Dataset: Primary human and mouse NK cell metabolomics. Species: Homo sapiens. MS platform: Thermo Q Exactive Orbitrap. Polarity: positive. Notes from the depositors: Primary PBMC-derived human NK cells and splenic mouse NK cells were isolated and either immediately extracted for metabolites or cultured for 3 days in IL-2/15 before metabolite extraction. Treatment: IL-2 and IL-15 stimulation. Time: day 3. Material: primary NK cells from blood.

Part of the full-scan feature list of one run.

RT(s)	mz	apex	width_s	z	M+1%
18	242.211	5.5e3	17	-	-
24	95.086	8.1e4	27	-	-
24	313.329	5.6e3	33	-	-
28	166.097	4.9e3	57	-	-
28	148.112	4.6e3	63	-	-
28	127.123	4.2e3	20	-	-
31	338.314	5.6e3	27	-	-
34	151.148	4.8e3	56	-	-
38	198.209	9.5e3	86	-	-
38	212.075	5.9e3	59	-	-
38	185.117	4.2e3	69	-	-
38	218.138	3.4e3	20	-	-
41	95.086	8.5e4	30	-	-
41	88.076	7.1e4	66	-	-
41	203.183	4.8e3	30	-	-
41	168.946	4.6e3	69	-	-
41	153.066	4.4e3	50	-	-
41	312.317	3.3e3	23	-	-
44	280.121	4.6e3	26	-	-
48	156.990	5.1e3	26	-	-
48	179.106	4.7e3	66	-	-
48	224.164	3.8e3	40	-	-
51	252.025	1.0e4	59	-	-
51	253.216	4.4e3	36	-	-
54	240.170	4.4e3	69	-	-
54	114.128	4.3e3	36	-	-
57	130.159	4.8e4	49	-	-
57	256.058	5.7e3	70	-	-
57	314.146	4.8e3	63	-	-
57	194.997	4.6e3	50	-	-
57	96.064	4.0e3	43	-	-
57	467.146	3.8e3	40	-	-
61	112.108	2.9e4	49	-	-
61	234.917	7.7e3	53	-	-
61	171.101	5.8e3	46	-	-
61	186.944	4.9e3	43	-	-
61	155.081	4.4e3	53	-	-
61	206.089	4.1e3	23	-	-
61	238.179	3.8e3	26	-	-
64	399.630	1.3e4	26	-	-
